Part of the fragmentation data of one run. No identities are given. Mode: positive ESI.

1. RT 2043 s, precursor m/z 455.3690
strong (>30%): 455.3682
medium (5-30%): 453.3499
weak (<5%): 108.0487 123.1159 203.9237 227.2246 264.2252 298.2531 298.9943 355.3415 372.1703 394.3076 439.4040 450.9616 452.8792 453.1563 453.7156 453.8418

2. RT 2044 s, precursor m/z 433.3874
strong (>30%): 283.2641
medium (5-30%): 213.2320 257.2547 264.2383 271.2684 284.2641 329.3134 365.3063 367.3965 371.2367 382.2888 413.0804 431.2191
weak (<5%): 107.0948 282.9982 290.7307 311.2865 367.1101 393.9013 416.2579 428.9796 430.3307

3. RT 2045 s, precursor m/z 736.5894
strong (>30%): 736.5859
medium (5-30%): 255.2292 383.1472 439.2013 663.4288 733.5391 734.5430
weak (<5%): 157.0763 256.2732 287.7016 328.0590 339.2166 343.2621 359.2704 389.2413 459.2736 495.2654 514.3580 607.5187 611.1934 664.4286 735.0439

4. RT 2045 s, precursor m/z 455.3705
strong (>30%): 455.3677
medium (5-30%): 453.3543
weak (<5%): 121.0647 256.0075 283.1841 379.3753 407.8248 452.7610 453.0711 453.1783 453.8382

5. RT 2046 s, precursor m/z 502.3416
strong (>30%): 390.2187 446.2743 499.3963 500.3983
medium (5-30%): 102.1294 130.1625 278.0922 391.2179 447.2758 448.2761 482.4552 499.5511 502.3411
weak (<5%): 279.0886 309.2771 319.1764 334.1629 337.0057 392.2194 432.3052 446.4412 456.5576

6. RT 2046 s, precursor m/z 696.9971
strong (>30%): 115.0738 117.0950 130.1537 270.7114 291.2094 302.2055 309.2795 329.1938 331.2108 349.2611 371.2347 389.2496 390.2659 429.2803 447.2957 505.3080 563.3741 621.4387 664.4590 683.5173 694.4983 695.4567

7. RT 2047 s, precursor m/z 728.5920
strong (>30%): 685.4284 686.4336 728.5822
medium (5-30%): 301.2712 687.4477 725.5483 726.4771
weak (<5%): 277.7065 281.2013 292.7153 294.2024 308.2258 317.1783 336.7535 337.2584 391.3376 409.8185 447.3602 484.7296 592.7413 711.5460 726.6143

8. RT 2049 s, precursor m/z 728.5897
strong (>30%): 728.5849
medium (5-30%): 301.2697 685.4246 686.4390
weak (<5%): 277.2266 279.2151 283.1739 292.7813 324.7437 336.7534 345.8085 375.2293 389.2935 556.1961 560.3526 687.4371 687.7101 711.5604 723.0291 725.5494 726.5186 727.0013

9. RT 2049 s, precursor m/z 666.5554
strong (>30%): 111.0743 145.1226 146.1241 289.2227 290.2193 311.3115 327.2103 365.3101 371.2456 383.1448 384.1373 433.3727 439.2062 440.2356 495.2555 551.3172 592.9091 608.4149 609.6816 651.5611 663.4543 664.5294

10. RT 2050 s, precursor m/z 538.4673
strong (>30%): 315.2889 538.4670
medium (5-30%): 131.1070 264.2759 316.2866 373.3278 374.3247 536.6115
weak (<5%): 89.0576 102.1262 111.1120 147.0966 257.2472 276.2364 282.2732 299.2896 317.2914 333.3043 391.3420 468.4220 521.4623 536.4529

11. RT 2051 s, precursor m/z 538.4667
strong (>30%): 315.2884 538.4676
medium (5-30%): 257.2404 316.2886 333.3027 373.3251 521.4418 536.6085
weak (<5%): 89.0576 113.1279 117.0943 131.1047 147.0943 213.2141 258.2458 275.2590 317.2876 325.3010 327.1972 374.3282 431.3730 523.4465

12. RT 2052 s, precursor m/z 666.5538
strong (>30%): 145.1209 289.2354 290.2263 311.2760 314.2227 327.0734 361.2862 383.1210 663.4510
medium (5-30%): 97.0586 115.1088 146.1417 279.7192 338.3336 349.2415 375.7878 377.2260 389.2406 407.3009 477.1786 504.3514 506.3574

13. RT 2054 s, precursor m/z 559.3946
strong (>30%): 559.3940
medium (5-30%): 557.4473
weak (<5%): 270.1565 297.2776 302.9287 303.1153 307.2845 352.3033 371.2217 397.3933 411.3799 487.2761 503.2273 514.3456 523.4261 539.4166 541.3748 552.4181 556.4304 556.5663 556.9698 557.6010

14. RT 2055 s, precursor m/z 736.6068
strong (>30%): 255.2286 733.5356 734.5441
medium (5-30%): 339.2280 354.2455
weak (<5%): 133.0955 256.2359 258.1804 259.1393 283.2531 287.2430 295.7180 365.3000 368.2379 397.7977 401.3253 498.3430 565.3098 679.4489 693.6784 733.7592 734.0520

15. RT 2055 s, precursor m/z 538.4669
strong (>30%): 315.2869 538.4654
medium (5-30%): 131.1061 257.2435 285.2771 316.2898 373.3257
weak (<5%): 89.0553 97.0924 111.1154 147.1041 258.2439 275.2563 286.2724 317.2916 327.2012 329.3055 374.3312 431.3748 521.4395 522.4354 536.6113

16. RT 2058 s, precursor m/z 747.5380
strong (>30%): 745.5732 747.5491
medium (5-30%): 133.0954 138.0620 147.0856 267.1826 286.2208 297.3521 331.2248 341.3385 345.2290 377.2078 429.2744 498.2359 503.3208 532.7332 592.4547 607.3969 641.6074 658.3610 743.3995 744.5684

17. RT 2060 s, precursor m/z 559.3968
strong (>30%): 559.3951
weak (<5%): 257.1367 290.0831 291.2546 295.1418 305.2902 372.3537 382.7544 439.7686 485.7558 494.2655 525.4304 541.3892 543.4167 556.3276 556.4559 556.5941 557.1501 557.4334

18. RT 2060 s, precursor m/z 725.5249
strong (>30%): 133.0936 273.1813 301.2749 341.3450 557.4116 685.4311 717.4759 722.5020 723.5398
medium (5-30%): 111.1240 115.0712 117.0834 274.1784 320.6932 326.2661 377.2152 378.2972 379.2780 385.3726 389.3379 455.3538 479.2948

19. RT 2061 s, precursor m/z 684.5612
strong (>30%): 684.5576
medium (5-30%): 403.3339 667.5161
weak (<5%): 102.1198 109.0935 117.0883 267.8347 270.0233 272.2089 292.7143 301.2704 339.2736 345.2972 351.2578 365.1308 421.4830 440.2135 453.3117 521.4780 681.8119 682.4739 682.7263

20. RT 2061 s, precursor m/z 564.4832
strong (>30%): 282.2706 298.3430 517.3932 561.4105 562.3986
medium (5-30%): 98.0551 130.1508 285.2913 307.3034 312.3209 315.2740 315.9104 327.2000 329.3018 346.7738 390.3137 392.1939 411.2279 455.2647 500.1998 516.3911 525.3615

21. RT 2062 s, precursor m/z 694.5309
strong (>30%): 117.0911 273.1780 291.2166 302.2014 309.2676 389.2455 447.2839 679.4661
medium (5-30%): 115.0673 311.2919 349.2571 390.2617 465.3422 487.3033 505.3382 527.3629 563.3721 603.4063 619.4237 621.3965 691.5201 692.5145

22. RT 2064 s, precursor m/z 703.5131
strong (>30%): 133.0869 310.1942 503.3062 695.5175 700.9630 701.5158 703.5113
medium (5-30%): 254.1602 261.1706 283.7168 297.3237 302.1969 309.1950 352.7553 385.3685 400.2509 473.4186 560.3336 571.3220 604.6609 685.5031 694.9619

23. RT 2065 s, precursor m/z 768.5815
strong (>30%): 768.5817
medium (5-30%): 119.0554 227.2023 265.1632 281.1676 298.1628 331.2322 347.2990 357.2018 365.3259 375.1813 385.3099 390.2643 411.3626 457.3521 629.3568 633.4127 689.5425 719.4407 765.5136 766.5461 767.0460

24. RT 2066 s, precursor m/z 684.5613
strong (>30%): 684.5566
weak (<5%): 89.0545 131.0742 133.0921 276.1458 301.2691 302.2721 309.1975 336.2541 341.3354 342.3384 345.2951 363.3069 364.3185 385.3706 403.3354 404.3380 461.3699 547.3346 571.8516 682.0225 682.5365

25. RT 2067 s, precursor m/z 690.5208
strong (>30%): 690.5198
medium (5-30%): 688.5358
weak (<5%): 102.1412 115.0674 132.1052 198.8714 255.2413 262.1281 266.1689 273.1917 303.1939 306.7809 321.1240 329.2275 331.2358 349.2536 407.2844 440.3080 473.3284 498.8336 687.5218 688.0910

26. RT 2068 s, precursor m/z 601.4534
strong (>30%): 601.4620
medium (5-30%): 599.4763
weak (<5%): 157.1252 306.1265 313.2094 331.2277 332.7963 356.0538 357.9177 396.3675 415.2440 416.2713 435.2304 436.2194 469.3014 483.3295 487.3494 581.5651 582.4255 583.4469 584.4871 586.4302

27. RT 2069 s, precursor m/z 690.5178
strong (>30%): 690.5193
medium (5-30%): 102.1256
weak (<5%): 101.0873 117.0889 255.2244 257.1424 258.1777 271.1965 299.7227 309.1568 325.2214 328.6995 343.8085 351.1847 361.2129 444.3183 503.2873 505.3165 614.4619 679.4445 687.5544 688.5175

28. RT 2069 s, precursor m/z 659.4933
strong (>30%): 254.1378 276.1501 322.7489 341.3339 354.2182 375.2195 377.2210 378.3060 380.2891 411.0820 416.2465 422.7259 434.3115 481.2966 525.8098 567.3805 584.0726 586.4261 652.3957 653.4390 657.3632 657.4948

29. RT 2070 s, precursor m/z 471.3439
strong (>30%): 471.3378
medium (5-30%): 469.3786
weak (<5%): 83.9005 102.1422 116.0790 125.9359 171.9047 286.0455 287.0320 288.0387 289.0377 299.1615 306.2633 311.0431 319.2250 444.3872 451.3525 453.3905 468.3578 468.7002 468.8617 469.1104

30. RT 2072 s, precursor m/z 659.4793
strong (>30%): 133.0824 254.1404 276.1400 317.1938 327.1906 341.3645 342.3611 354.2191 358.3140 377.2188 385.3509 397.2477 411.4775 415.2556 459.2823 516.8041 586.4367 641.4565 650.9667 657.4757 657.6616 659.4766

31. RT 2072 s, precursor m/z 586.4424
strong (>30%): 306.1245 530.3692 586.4366
medium (5-30%): 250.0658 286.1501 307.1448 307.3070 308.2946 325.3239 362.1814 363.1889 474.3248 475.3076 531.3733 532.3876 583.5025 584.5078
weak (<5%): 327.2026 364.1752 497.3394 549.4642 569.4197

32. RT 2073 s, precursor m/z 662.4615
strong (>30%): 101.0702 301.2800 302.2594 331.1989 336.2666 336.7533 359.2003 364.3017 377.2089 385.3755 425.3224 427.1926 427.3101 459.3130 491.4225 524.8164 569.4747 607.5665 613.3139 653.4227 657.3665 660.4482

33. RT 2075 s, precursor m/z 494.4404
strong (>30%): 285.2782 329.3049 494.4380
medium (5-30%): 111.1144 117.0881 130.0406 131.0990 330.3051 347.3143 387.3434 477.4138
weak (<5%): 125.1326 127.1439 133.0838 141.1591 271.2802 285.1672 287.2732 297.2752 331.2952 345.3076 388.3504

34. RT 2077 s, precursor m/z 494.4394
strong (>30%): 285.2754 329.3029 387.3463 494.4406
medium (5-30%): 111.1126 117.0892 130.0369 286.2784 330.3058 388.3442
weak (<5%): 89.0553 97.0962 103.0695 113.1335 125.1280 127.1439 131.1036 141.1673 270.3180 345.3019 445.3904 477.4238

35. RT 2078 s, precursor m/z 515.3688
strong (>30%): 515.3689
medium (5-30%): 513.4117
weak (<5%): 107.0436 116.0489 270.0697 275.8206 287.0641 297.9415 316.8599 473.0893 495.5051 498.4012 501.2903 512.6752 513.5714

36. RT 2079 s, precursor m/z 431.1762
strong (>30%): 415.1453 431.1780
medium (5-30%): 399.1083 401.1244 416.1469 429.3174
weak (<5%): 319.8022 342.2329 346.6565 376.1089 379.3109 385.1086 386.2079 390.0708 397.2879 400.1158 402.1331 403.1311 406.0902 409.9208 414.9722 417.1371

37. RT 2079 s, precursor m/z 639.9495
strong (>30%): 280.1709 299.2889 301.2742 311.2233 333.1859 341.3414 355.0742 413.2796 417.3479 420.2309 473.3083 529.3611 623.4967 624.4901 637.4554 637.5893 639.9412
medium (5-30%): 266.1888 365.2996 385.3513 411.3582 441.3264

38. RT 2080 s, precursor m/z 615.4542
strong (>30%): 105.0726 111.1128 133.0790 135.1177 254.1392 272.1947 309.2472 313.1889 327.1940 334.3063 335.7838 341.3354 353.2104 371.1702 385.3681 415.2488 463.2579 469.3434 491.4369 595.3112 612.5267 613.4370

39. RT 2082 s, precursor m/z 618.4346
strong (>30%): 276.1556 483.2844 615.4511 616.4524
medium (5-30%): 117.0845 272.2358 284.2049 292.2271 298.1578 309.1818 336.2358 353.2132 358.2893 367.3809 377.2202 443.3311 459.2773 469.3479 485.3213 557.4559 593.3516 610.4133

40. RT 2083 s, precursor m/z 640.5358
strong (>30%): 640.5340
medium (5-30%): 301.2726 359.3096
weak (<5%): 97.0902 109.0955 117.0895 175.1369 177.1154 302.2686 303.2662 319.2921 341.3153 356.2798 360.3327 377.3198 378.3611 393.3105 435.3765 493.3772 530.3907 587.4562 623.5143

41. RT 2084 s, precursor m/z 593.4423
strong (>30%): 110.0963 117.0864 133.0865 263.1542 276.1573 293.7191 325.2860 341.3462 378.2011 381.1552 420.2654 421.2488 427.2939 435.2062 441.2976 485.3082 547.3207 557.3915 590.4062 591.3894
medium (5-30%): 333.1850 505.3087

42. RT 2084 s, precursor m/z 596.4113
strong (>30%): 117.0916 254.1571 261.0989 277.9298 307.2578 314.2281 327.2134 380.7790 421.2408 433.3395 437.2267 438.2574 441.2662 464.3421 479.2498 505.3759 513.3977 557.3986 574.4019 593.4144 594.3672 594.5531

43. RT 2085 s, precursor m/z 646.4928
strong (>30%): 646.4912
medium (5-30%): 608.4020
weak (<5%): 105.0587 109.1053 130.0357 130.1511 251.1548 285.1811 291.2939 310.2520 314.7380 345.2531 389.2415 416.2426 564.6597 595.7886 616.5524 617.7012 641.9764 643.5432 644.5078 644.8931

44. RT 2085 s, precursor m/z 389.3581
strong (>30%): 96.0839 105.0650 129.0522 133.0790 152.8485 310.3070 356.1410 372.2311 381.2183 387.1529 387.3416
medium (5-30%): 105.9986 122.9901 286.0264 362.1875 370.3699 385.3518 387.7069

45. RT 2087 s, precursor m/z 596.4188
strong (>30%): 99.0745 132.0643 155.1002 270.0450 275.1324 276.1593 303.1612 314.2497 326.2947 339.2377 341.3383 415.2452 439.2867 485.4183 499.3509 527.3611 567.3147 569.3218 579.4651 580.4820 587.4000 594.5103

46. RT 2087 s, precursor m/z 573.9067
strong (>30%): 109.0459 117.0930 147.1118 265.2291 290.1706 333.1667 336.7581 341.3408 371.2277 385.3535 389.2166 422.2301 428.2496 429.3838 435.1996 463.2444 465.2838 493.3869 525.2823 539.4441 569.3140 571.4228

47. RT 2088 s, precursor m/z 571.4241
strong (>30%): 121.0801 254.1469 267.9270 268.1888 276.1636 309.2049 333.1947 341.2417 371.2206 377.2342 378.2096 428.7510 437.2214 441.2923 442.8065 514.3754 521.1953 525.2634 532.3526 553.4163 568.4197 569.3287

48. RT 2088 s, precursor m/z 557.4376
strong (>30%): 557.4404
medium (5-30%): 371.2185 555.4543
weak (<5%): 101.0663 102.1318 103.0833 301.2594 303.1748 317.2257 373.2269 424.3029 435.2972 439.3557 475.0972 487.3643 496.1117 499.3565 500.4089 503.4045 519.3671 540.4308 554.5364

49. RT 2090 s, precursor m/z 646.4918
strong (>30%): 646.4908
weak (<5%): 441.2642 459.2833 644.4772 644.9531

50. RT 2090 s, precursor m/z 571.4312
strong (>30%): 89.0672 133.0831 283.1909 341.3274 353.2159 356.2840 371.2265 372.2112 385.3672 428.2585 439.7612 501.4567 525.2852 529.3811 548.3356 563.4172 568.4339 569.3005 569.4757 571.4321
medium (5-30%): 391.1815 552.4402

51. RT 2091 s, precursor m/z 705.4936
strong (>30%): 705.4899
medium (5-30%): 703.5249
weak (<5%): 266.1955 267.1963 283.1777 300.8173 313.7294 319.2604 331.2565 389.2669 393.2022 438.2591 439.9258 503.3108 504.3117 522.4732 528.5073 628.4579 679.4362 689.0482 695.1418 702.5055

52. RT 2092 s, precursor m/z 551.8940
strong (>30%): 298.3438 299.3503
medium (5-30%): 103.0642 133.0836 283.1665 285.2787 296.3262 297.3364 333.1769 343.3224 344.3004 377.2269 378.2126 406.7242 457.3163 479.2120 535.4409 536.4528 549.3712 550.2555
weak (<5%): 313.1825

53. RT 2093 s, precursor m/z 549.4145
strong (>30%): 298.3450
medium (5-30%): 113.0588 115.0307 133.0815 134.0825 292.2151 296.3255 299.3448 309.2028 313.2077 341.3300 353.2195 356.8578 377.2104 385.3664 406.7392 417.2400 440.3625 457.3115 501.3372 531.3643 547.3861

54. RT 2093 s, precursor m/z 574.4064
strong (>30%): 133.0764 298.1615 312.1935 326.2956 341.1413 341.3449 349.1966 349.3163 372.2253 375.2910 377.2188 379.2047 385.3648 398.2180 417.3318 419.2436 421.2253 471.3153 554.4136 563.9100 564.3604 571.4581

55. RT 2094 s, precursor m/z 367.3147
strong (>30%): 367.3149
weak (<5%): 303.6914 332.1748 360.8383 364.3093 365.1522 365.2627

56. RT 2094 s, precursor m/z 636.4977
strong (>30%): 301.2708 359.3137 634.4608 636.4929
medium (5-30%): 109.0999 111.1021 117.0838 131.1106 260.1595 274.0856 283.1763 285.2793 299.2798 302.6988 319.2740 361.7313 387.1257 405.2439 417.3581 621.4167 623.5131 633.4638

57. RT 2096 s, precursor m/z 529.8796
strong (>30%): 111.1166 255.2683 326.0989 328.1964 345.1930 346.1702 347.1609 375.2032 396.2516 397.0932 437.2322 457.2809 458.3021 463.0993 469.3560 471.3246 510.4646 513.3694 525.2717 526.2979 527.3947 527.5096

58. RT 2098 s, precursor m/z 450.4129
strong (>30%): 285.2814 343.3236
medium (5-30%): 127.1436 128.1401 131.1148 134.0869 283.1114 286.2905 287.2974 299.2860 303.2932 344.3354 367.2892 401.3658 433.4005 450.4081
weak (<5%): 97.0938 301.2861 359.8979 371.1808 435.3362 448.3987

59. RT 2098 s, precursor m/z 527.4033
strong (>30%): 102.1316 133.0851 289.0996 327.2020 328.2213 385.3614 524.6151 525.3343
medium (5-30%): 101.0585 207.7763 254.1758 267.2000 283.1663 299.1506 341.3450 342.3459 373.1513 410.1091 421.2505 504.3052 509.4110 513.3918

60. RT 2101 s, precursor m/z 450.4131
strong (>30%): 285.2767 343.3166
medium (5-30%): 89.0506 111.1174 131.1047 286.2790 344.3225 433.3894 450.4100
weak (<5%): 97.1039 113.1337 127.1567 141.1613 147.1126 287.2820 301.2603 345.3217 401.3625 412.3701 434.4057 435.3751 441.9844

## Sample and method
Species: Bacteria (unidentified marine isolate)
Mass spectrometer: micrOTOF-Q II
Method: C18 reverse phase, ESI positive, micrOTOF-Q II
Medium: A1 liquid medium
Insecticidal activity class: C
Material: bacterial culture extract
Extract: ethyl acetate
Project: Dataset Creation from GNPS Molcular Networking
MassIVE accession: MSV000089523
